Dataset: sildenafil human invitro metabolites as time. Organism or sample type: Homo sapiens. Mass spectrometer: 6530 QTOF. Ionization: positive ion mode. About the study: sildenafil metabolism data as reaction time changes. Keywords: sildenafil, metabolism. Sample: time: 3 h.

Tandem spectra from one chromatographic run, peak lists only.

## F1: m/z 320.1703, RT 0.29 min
**ABUNDANT** 153.917	159.076	202.905
**LESS ABUNDANT** 101.048	112.897	136.931	160.909	190.920	220.923	232.862

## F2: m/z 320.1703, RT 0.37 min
**ABUNDANT** 100.045	176.906
**LESS ABUNDANT** 146.972	152.895	154.084	179.900	191.094	202.910	220.948	232.872

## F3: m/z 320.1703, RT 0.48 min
**ABUNDANT** 100.049	109.021	131.005	202.902
**LESS ABUNDANT** 143.103	163.965	188.932	198.929	199.087	258.855

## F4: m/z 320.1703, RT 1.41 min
**ABUNDANT** 118.057	121.075	192.862	194.870	200.910
**LESS ABUNDANT** 115.084	131.053	158.870	205.106	256.836

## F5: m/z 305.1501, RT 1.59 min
**ABUNDANT** 115.983	129.103	141.001	145.015	155.006	157.024	159.032	160.011	186.064	199.055

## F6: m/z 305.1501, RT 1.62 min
**ABUNDANT** 101.969	115.947	128.993	131.010	143.013	145.023	155.084	156.886	157.020	183.040

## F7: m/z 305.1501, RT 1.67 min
**ABUNDANT** 128.991	131.002	143.007	151.999	152.146	186.044
**LESS ABUNDANT** 103.976	140.991	156.011	177.944

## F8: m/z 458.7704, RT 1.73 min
**ABUNDANT** 122.922
**LESS ABUNDANT** 214.850	250.805	368.727
**LOW ABUNDANCE** 123.029	124.927	212.851	228.150	234.835	371.140

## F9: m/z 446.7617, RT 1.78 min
**ABUNDANT** 212.851
**LESS ABUNDANT** 174.895	214.850
**LOW ABUNDANCE** 176.892

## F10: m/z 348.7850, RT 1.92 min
**ABUNDANT** 212.851	214.854
**LOW ABUNDANCE** 120.125	170.875	184.162	207.258	281.102	305.255	312.165	323.276

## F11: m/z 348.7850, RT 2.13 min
**ABUNDANT** 212.852
**LESS ABUNDANT** 214.022	214.846
**LOW ABUNDANCE** 113.124	124.142	177.974	192.073	212.929	223.935	263.781

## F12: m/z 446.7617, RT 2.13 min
**ABUNDANT** 212.853	214.848
**LESS ABUNDANT** 174.896
**LOW ABUNDANCE** 176.893	342.129

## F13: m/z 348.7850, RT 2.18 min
**ABUNDANT** 212.853
**LESS ABUNDANT** 139.136	176.090	209.117	214.851
**LOW ABUNDANCE** 135.176	217.962	225.884	241.183	324.368

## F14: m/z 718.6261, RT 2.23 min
**ABUNDANT** 212.852	330.772
**LESS ABUNDANT** 214.850	332.768
**LOW ABUNDANCE** 216.849	348.785	368.727	386.734	448.695	450.696

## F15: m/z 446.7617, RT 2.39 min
**ABUNDANT** 212.851
**LESS ABUNDANT** 174.896	214.849
**LOW ABUNDANCE** 156.893	200.070	232.867	258.973

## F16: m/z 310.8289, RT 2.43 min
**ABUNDANT** 118.919	119.049
**LESS ABUNDANT** 109.096	115.958	115.975	136.933	223.060
**LOW ABUNDANCE** 119.122	123.861	208.021

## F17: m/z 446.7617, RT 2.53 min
**ABUNDANT** 174.892	212.852
**LESS ABUNDANT** 110.069	214.846	254.136
**LOW ABUNDANCE** 120.079	212.922	240.136	249.879	300.816

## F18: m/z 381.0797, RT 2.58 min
**ABUNDANT** 112.111	129.138	202.916	220.915	291.104
**LESS ABUNDANT** 108.047	143.125	227.868	245.762	262.920

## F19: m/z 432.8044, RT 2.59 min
**ABUNDANT** 110.071	111.070	120.078	156.884	202.072	214.844	216.899	253.152	282.865
**LESS ABUNDANT** 129.093

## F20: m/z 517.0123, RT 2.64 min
**ABUNDANT** 110.069	174.892	202.107	268.132
**LESS ABUNDANT** 112.109	145.073	208.072	250.803	271.170	321.130

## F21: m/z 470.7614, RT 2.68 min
**ABUNDANT** 156.886	216.897
**LESS ABUNDANT** 129.131	130.107	172.110	174.894	196.145	233.874	250.882	380.849

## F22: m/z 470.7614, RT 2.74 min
**ABUNDANT** 101.107	136.925	216.897	296.817
**LESS ABUNDANT** 110.073	213.068	249.869	300.883	354.797	370.730

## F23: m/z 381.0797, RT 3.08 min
**ABUNDANT** 202.907	203.218	220.917
**LESS ABUNDANT** 103.052	111.095	112.112	147.039	164.871	186.905	264.868

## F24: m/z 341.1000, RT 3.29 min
**ABUNDANT** 120.928	163.908	202.907	204.904	220.918
**LESS ABUNDANT** 159.928	184.897	220.965	221.851	234.873

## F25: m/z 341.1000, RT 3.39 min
**ABUNDANT** 182.904	184.895	202.903	220.920
**LESS ABUNDANT** 109.033	136.924	160.908	169.902	187.904	281.884

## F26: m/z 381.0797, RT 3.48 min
**ABUNDANT** 202.906	220.917
**LESS ABUNDANT** 110.070	184.875	200.916
**LOW ABUNDANCE** 115.049	168.084	215.869	232.873	237.105

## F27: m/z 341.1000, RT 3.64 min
**ABUNDANT** 202.907
**LESS ABUNDANT** 203.241	220.919	222.918
**LOW ABUNDANCE** 110.029	113.119	117.047	185.885	202.982	283.818

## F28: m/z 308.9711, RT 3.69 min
**ABUNDANT** 152.899	202.911	214.859
**LESS ABUNDANT** 168.899	184.897	204.910	220.919
**LOW ABUNDANCE** 136.930	150.910	237.150

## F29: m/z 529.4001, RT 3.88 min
**ABUNDANT** 105.070	112.109	150.129	168.101	253.190	358.278	413.315	487.350	529.393
**LESS ABUNDANT** 414.315

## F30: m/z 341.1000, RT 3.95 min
**ABUNDANT** 202.907
**LESS ABUNDANT** 136.930	160.901	215.877	220.917	278.803	281.831
**LOW ABUNDANCE** 182.904	268.176	303.933

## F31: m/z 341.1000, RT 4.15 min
**ABUNDANT** 136.928	140.905	159.899	184.905	202.906	222.916	224.055	240.853
**LESS ABUNDANT** 140.950	216.922

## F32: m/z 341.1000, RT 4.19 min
**ABUNDANT** 111.075	184.900	200.937	202.904	220.920	222.908
**LESS ABUNDANT** 177.988	204.911	254.149	264.898

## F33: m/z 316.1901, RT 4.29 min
**ABUNDANT** 107.047	118.918	119.049	136.053	151.073	182.907	198.884
**LESS ABUNDANT** 196.875	200.917	220.925

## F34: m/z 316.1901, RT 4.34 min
**ABUNDANT** 107.049	118.917	119.050	136.934
**LESS ABUNDANT** 108.050	120.959	151.078	184.093	198.883	258.866

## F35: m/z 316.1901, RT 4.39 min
**ABUNDANT** 107.050
**LESS ABUNDANT** 118.920	119.044	136.050	136.928	151.073	152.902	182.911	214.859
**LOW ABUNDANCE** 108.052

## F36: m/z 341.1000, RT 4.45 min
**ABUNDANT** 129.071	136.935	184.899	202.907	206.893	220.914	222.914	228.878	260.897
**LESS ABUNDANT** 248.981

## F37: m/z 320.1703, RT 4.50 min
**ABUNDANT** 168.907	182.909	202.906
**LESS ABUNDANT** 118.920	184.898	186.906	197.030	200.917	220.915	303.863

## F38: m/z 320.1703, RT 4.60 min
**ABUNDANT** 120.955	184.898	202.912	220.921
**LESS ABUNDANT** 122.908	153.910	198.890	201.917	244.879	262.884

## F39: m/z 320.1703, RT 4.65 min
**ABUNDANT** 122.104	184.894	202.910
**LESS ABUNDANT** 107.079	136.926	196.957	198.892	220.925	240.830	256.826

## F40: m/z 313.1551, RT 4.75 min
**ABUNDANT** 103.056	134.887	136.931	152.902	198.889	214.856
**LESS ABUNDANT** 103.947	118.919	120.075	168.900

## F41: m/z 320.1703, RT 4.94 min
**ABUNDANT** 202.908
**LESS ABUNDANT** 118.922	136.925	142.901	148.090	152.909	183.904	184.897	190.850	220.921

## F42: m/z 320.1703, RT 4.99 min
**ABUNDANT** 140.952	202.912
**LESS ABUNDANT** 129.867	136.933	154.900	161.898	168.895	184.910	200.917	220.922

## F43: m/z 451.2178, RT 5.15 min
**ABUNDANT** 120.079
**LESS ABUNDANT** 103.056	121.083	151.007	151.100	232.870	256.835	270.802	332.805
**LOW ABUNDANCE** 191.046

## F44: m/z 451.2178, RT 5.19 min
**ABUNDANT** 120.078	129.103	139.085	231.874	363.773
**LESS ABUNDANT** 100.115	153.053	198.883	292.843	317.828

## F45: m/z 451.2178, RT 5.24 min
**ABUNDANT** 120.079	127.043	136.924	192.124	216.897	305.793
**LESS ABUNDANT** 300.885	313.812	314.871	336.791

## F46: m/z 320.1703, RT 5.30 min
**ABUNDANT** 118.921	155.011	159.891	202.910	220.917
**LESS ABUNDANT** 125.060	160.907	193.050	194.877	256.814

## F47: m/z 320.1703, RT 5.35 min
**ABUNDANT** 159.889	182.906	202.908	203.922
**LESS ABUNDANT** 122.949	160.906	171.084	217.043	224.874	269.826

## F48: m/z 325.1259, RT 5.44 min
**ABUNDANT** 161.897	184.895	202.906	220.913
**LESS ABUNDANT** 136.931	184.937	191.850	193.064	227.861	258.262

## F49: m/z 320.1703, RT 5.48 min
**ABUNDANT** 122.939	202.905
**LESS ABUNDANT** 118.918	136.928	151.898	182.910	184.892	220.915	256.820	256.851

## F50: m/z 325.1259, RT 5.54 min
**ABUNDANT** 202.909	220.912
**LESS ABUNDANT** 105.070	127.055	145.961	152.903	162.895	180.867	184.895
**LOW ABUNDANCE** 214.875

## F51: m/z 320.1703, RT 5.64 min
**ABUNDANT** 202.909	216.889	220.916
**LESS ABUNDANT** 120.078	140.947	182.904	183.909	184.900	215.868	238.851

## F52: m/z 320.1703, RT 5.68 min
**ABUNDANT** 103.952	110.078	120.947	136.928	140.954	141.892	180.896	184.899	202.909
**LESS ABUNDANT** 125.063

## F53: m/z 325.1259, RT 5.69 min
**ABUNDANT** 140.916	168.091	202.909
**LESS ABUNDANT** 110.067	122.934	153.906	174.876	220.914	227.860	280.886

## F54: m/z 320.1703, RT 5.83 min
**ABUNDANT** 182.902	202.908
**LESS ABUNDANT** 125.062	140.907	142.941	214.852	256.822	311.838
**LOW ABUNDANCE** 134.895	238.863

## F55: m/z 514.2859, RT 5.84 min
**ABUNDANT** 100.044	125.061	204.879	229.093	276.885	360.782	392.740
**LESS ABUNDANT** 246.152	356.362	462.755

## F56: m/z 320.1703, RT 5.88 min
**ABUNDANT** 100.049	101.063	125.059	140.915	152.905	184.902	202.909
**LESS ABUNDANT** 135.064	161.898	246.798

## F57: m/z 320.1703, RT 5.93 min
**ABUNDANT** 202.908
**LESS ABUNDANT** 100.045	120.951	136.928	137.920	152.898	186.908	197.865	200.928	240.828

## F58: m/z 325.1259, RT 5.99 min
**ABUNDANT** 202.910	220.919
**LESS ABUNDANT** 136.923	140.952	152.903	174.876	180.896	184.893
**LOW ABUNDANCE** 120.883	200.916

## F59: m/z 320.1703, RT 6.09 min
**ABUNDANT** 159.895	184.900	202.908	211.071
**LESS ABUNDANT** 125.056	134.889	173.086	220.916	232.871	256.825

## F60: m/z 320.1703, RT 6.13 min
**ABUNDANT** 136.928	184.898	202.908
**LESS ABUNDANT** 152.901	186.911	190.852	214.851	215.859	220.914	245.881

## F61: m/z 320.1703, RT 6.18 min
**ABUNDANT** 200.914	202.908
**LESS ABUNDANT** 100.050	142.888	161.067	184.906	220.923
**LOW ABUNDANCE** 120.919	122.936	309.793

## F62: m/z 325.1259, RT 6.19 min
**ABUNDANT** 202.907
**LESS ABUNDANT** 106.944	125.029	162.089	214.856	220.923
**LOW ABUNDANCE** 135.048	140.954	187.866	218.821

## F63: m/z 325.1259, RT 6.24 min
**ABUNDANT** 202.909
**LESS ABUNDANT** 118.916	128.089	140.955	192.878	220.908
**LOW ABUNDANCE** 184.894	204.905	206.914	214.863

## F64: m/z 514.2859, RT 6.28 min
**ABUNDANT** 100.044	115.085	392.829	452.776
**LESS ABUNDANT** 224.080	232.971	312.029	400.795	408.834	418.927

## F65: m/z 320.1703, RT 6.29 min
**ABUNDANT** 184.898	202.906	214.858	220.909
**LESS ABUNDANT** 100.044	128.941	136.933	152.899	159.897	254.113

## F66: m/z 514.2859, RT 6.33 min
**ABUNDANT** 100.045	173.121	211.072	242.187	391.802
**LESS ABUNDANT** 100.072	117.050	169.055	356.282	400.790

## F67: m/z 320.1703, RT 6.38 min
**ABUNDANT** 202.909
**LESS ABUNDANT** 110.070	120.950	136.928	184.894	198.882	220.925	298.775
**LOW ABUNDANCE** 103.964	215.871

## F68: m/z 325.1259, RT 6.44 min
**ABUNDANT** 120.948	151.941	164.896	202.909	220.920
**LESS ABUNDANT** 122.946	136.053	152.901	178.900	226.849

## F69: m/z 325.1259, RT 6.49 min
**ABUNDANT** 202.910	220.914	235.831
**LESS ABUNDANT** 120.076	150.109	176.893	180.884	204.916	214.857	264.881

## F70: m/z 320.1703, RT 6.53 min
**ABUNDANT** 192.169	202.910
**LESS ABUNDANT** 100.048	125.056	136.920	159.899	160.902	184.900	220.917	223.819

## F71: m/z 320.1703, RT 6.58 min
**ABUNDANT** 121.020	136.105	184.892	202.909	220.916
**LESS ABUNDANT** 135.049	172.934	202.179	214.860	256.838

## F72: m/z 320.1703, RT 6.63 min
**ABUNDANT** 111.044	200.923	202.907	220.925
**LESS ABUNDANT** 103.951	112.995	184.895	192.025	212.874	224.871

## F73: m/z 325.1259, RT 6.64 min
**ABUNDANT** 152.902	162.873	184.899	202.907	220.873	220.922	232.862
**LESS ABUNDANT** 105.067	176.885	204.942

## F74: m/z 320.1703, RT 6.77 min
**ABUNDANT** 202.907
**LESS ABUNDANT** 140.950	198.871	214.859	220.913
**LOW ABUNDANCE** 142.944	183.916	216.878	244.865	286.202

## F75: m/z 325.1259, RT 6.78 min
**ABUNDANT** 112.967	116.968	198.901	202.905	214.849	215.864	220.920
**LESS ABUNDANT** 128.953	134.892	184.916

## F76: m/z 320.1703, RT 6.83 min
**ABUNDANT** 100.049	131.045	200.917	202.908	214.123
**LESS ABUNDANT** 184.901	188.927	198.873	220.914	244.893

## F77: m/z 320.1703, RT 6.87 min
**ABUNDANT** 182.908	202.907
**LESS ABUNDANT** 122.936	141.889	152.909	164.922	220.918	256.820
**LOW ABUNDANCE** 198.884	214.847

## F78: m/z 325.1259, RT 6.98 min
**ABUNDANT** 132.906	184.897	202.909	220.919
**LESS ABUNDANT** 125.051	140.946	170.098	204.895	237.102
**LOW ABUNDANCE** 140.967

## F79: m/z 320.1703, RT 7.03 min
**ABUNDANT** 159.898	188.898	202.904	234.092
**LESS ABUNDANT** 141.887	150.973	152.907	183.819	200.915	220.901

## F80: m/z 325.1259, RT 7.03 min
**ABUNDANT** 199.862	202.907	220.926
**LESS ABUNDANT** 100.951	152.901	171.869	174.880	182.111	227.866	264.874

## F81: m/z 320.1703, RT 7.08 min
**ABUNDANT** 184.897	202.904	216.862	220.917
**LESS ABUNDANT** 100.051	126.932	136.936	156.866	190.845	214.968

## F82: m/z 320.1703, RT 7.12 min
**ABUNDANT** 122.950	130.958	142.947	152.902	159.896	182.903	183.914	184.891	201.923	202.910

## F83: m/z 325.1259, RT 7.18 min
**ABUNDANT** 202.906	216.912	220.914	262.864
**LESS ABUNDANT** 122.940	125.950	158.904	184.901	216.870	232.861

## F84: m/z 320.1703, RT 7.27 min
**ABUNDANT** 132.900	163.097	200.916	202.907
**LESS ABUNDANT** 128.941	143.065	151.899	172.873	212.865	220.917

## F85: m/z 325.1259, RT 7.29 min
**ABUNDANT** 202.904	204.906	220.914	253.176
**LESS ABUNDANT** 109.094	111.883	118.924	142.939	184.898	186.922

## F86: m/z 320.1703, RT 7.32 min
**ABUNDANT** 184.897	202.909
**LESS ABUNDANT** 120.950	136.930	140.953	153.092	182.907	185.963	220.917	257.825

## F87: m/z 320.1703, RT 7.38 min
**ABUNDANT** 125.057	139.040	202.909	282.888
**LESS ABUNDANT** 120.953	140.950	153.903	184.892	186.911	232.870

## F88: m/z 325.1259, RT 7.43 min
**ABUNDANT** 127.073	144.946	202.905
**LESS ABUNDANT** 105.036	110.972	116.970	178.097	202.959	204.921	220.913

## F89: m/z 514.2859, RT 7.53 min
**ABUNDANT** 426.203
**LESS ABUNDANT** 101.042	101.064	117.055	154.081	199.125	294.814	311.827	346.085
**LOW ABUNDANCE** 379.743

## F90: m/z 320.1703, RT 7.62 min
**ABUNDANT** 202.908
**LESS ABUNDANT** 108.080	122.945	126.058	133.062	150.926	164.929	184.895
**LOW ABUNDANCE** 201.069	220.858

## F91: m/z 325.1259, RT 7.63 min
**ABUNDANT** 150.952	198.109	202.913	220.924
**LESS ABUNDANT** 153.019	168.988	174.877	215.863	232.890
**LOW ABUNDANCE** 160.889

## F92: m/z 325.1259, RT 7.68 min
**ABUNDANT** 109.097	120.947	176.885	202.905	204.923	220.914
**LESS ABUNDANT** 140.960	164.879	167.019	198.865

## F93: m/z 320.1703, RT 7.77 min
**ABUNDANT** 186.911	200.895	202.911	220.913	221.858
**LESS ABUNDANT** 106.060	152.901	154.907	200.926	213.861

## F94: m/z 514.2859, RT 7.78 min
**ABUNDANT** 100.043	342.861
**LESS ABUNDANT** 100.116	129.100	145.095	151.090	173.078	220.887	286.926	507.241

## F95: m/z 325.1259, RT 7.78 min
**ABUNDANT** 200.842	202.911	220.908
**LESS ABUNDANT** 105.029	120.973	128.873	187.872
**LOW ABUNDANCE** 120.081	192.907	203.015

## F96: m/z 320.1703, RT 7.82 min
**ABUNDANT** 144.916	202.904	220.923
**LESS ABUNDANT** 100.049	103.955	132.959	180.927	182.905	187.075	194.868

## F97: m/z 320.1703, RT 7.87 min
**ABUNDANT** 202.908
**LESS ABUNDANT** 100.041	112.108	168.903	184.900	186.901	215.858	216.898	220.922	306.769

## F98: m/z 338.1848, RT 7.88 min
**ABUNDANT** 202.907
**LESS ABUNDANT** 100.048	140.953	152.898	171.099	180.896	184.894	214.861	220.917	232.861

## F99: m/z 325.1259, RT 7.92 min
**ABUNDANT** 125.865	164.986	189.893	198.945	202.905	211.075	220.915	262.868
**LESS ABUNDANT** 145.085	198.884

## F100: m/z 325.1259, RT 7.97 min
**ABUNDANT** 172.877	184.894	202.904	220.869	220.921
**LESS ABUNDANT** 118.917	136.882	140.990	168.899	224.121

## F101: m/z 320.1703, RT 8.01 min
**ABUNDANT** 202.907	214.861
**LESS ABUNDANT** 114.879	136.931	151.905	159.897	213.854	256.825
**LOW ABUNDANCE** 198.960	247.107

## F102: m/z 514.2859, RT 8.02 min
**ABUNDANT** 100.055	105.071	117.056	151.036	263.151
**LESS ABUNDANT** 101.052	143.037	285.817	329.830	394.208

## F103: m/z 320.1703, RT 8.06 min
**ABUNDANT** 122.951	202.903	238.851
**LESS ABUNDANT** 100.044	118.033	136.931	216.894	220.910	262.879	280.822

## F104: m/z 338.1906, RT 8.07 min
**ABUNDANT** 100.047	186.910	202.904	220.924	232.869
**LESS ABUNDANT** 168.922	184.895	205.008	214.853	238.955

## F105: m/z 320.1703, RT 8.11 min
**ABUNDANT** 129.936	139.046	182.906	184.900	202.908
**LESS ABUNDANT** 105.964	118.905	144.102	190.056	222.836

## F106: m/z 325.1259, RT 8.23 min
**ABUNDANT** 118.920	131.089	152.955	159.898	161.088	168.898	176.892	202.911	204.898	209.853

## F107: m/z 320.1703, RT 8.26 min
**ABUNDANT** 100.043	125.064	147.102	171.061	172.911	184.905	186.909	202.903	218.945	220.919

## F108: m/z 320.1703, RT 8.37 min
**ABUNDANT** 202.911
**LESS ABUNDANT** 125.005	152.893	164.941	200.914	215.863	220.920	224.003	256.824	260.858

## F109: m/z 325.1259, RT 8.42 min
**ABUNDANT** 202.911	220.917
**LESS ABUNDANT** 134.894	145.907	160.916	178.873	184.896	192.915	232.882
**LOW ABUNDANCE** 193.887

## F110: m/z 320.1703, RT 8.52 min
**ABUNDANT** 100.048	127.079	152.897	202.904
**LESS ABUNDANT** 103.955	140.918	144.910	159.895	215.873	288.050

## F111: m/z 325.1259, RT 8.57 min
**ABUNDANT** 162.062	171.869	202.905	220.925
**LESS ABUNDANT** 125.916	135.053	139.087	147.015	184.919	296.204

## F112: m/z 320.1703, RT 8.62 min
**ABUNDANT** 183.907	198.889
**LESS ABUNDANT** 100.045	120.882	120.949	140.911	182.904	184.901	202.909
**LOW ABUNDANCE** 220.917

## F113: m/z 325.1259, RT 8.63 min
**ABUNDANT** 178.913	202.909	220.922	250.818
**LESS ABUNDANT** 136.928	152.978	214.862	215.255	227.032	244.870

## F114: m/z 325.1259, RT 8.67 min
**ABUNDANT** 114.960	151.886	156.891	167.123	186.916	202.907	232.865	233.913
**LESS ABUNDANT** 145.106	152.900

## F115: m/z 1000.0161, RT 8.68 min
**ABUNDANT** 857.747
**LESS ABUNDANT** 858.100	995.005
**LOW ABUNDANCE** 115.055	539.344	574.685	857.966	858.342	983.483	995.096

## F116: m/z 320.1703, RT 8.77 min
**ABUNDANT** 100.049	118.921	122.953	126.068	140.913	188.908	200.925	202.904	224.879	240.828

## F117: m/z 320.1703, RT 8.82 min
**ABUNDANT** 100.051	120.953	156.881	198.865	202.909	220.921	300.842
**LESS ABUNDANT** 123.076	161.980	184.907

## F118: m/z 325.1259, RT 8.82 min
**ABUNDANT** 107.047	162.057	176.888	202.912	232.866
**LESS ABUNDANT** 136.934	184.896	189.877	205.048	280.887
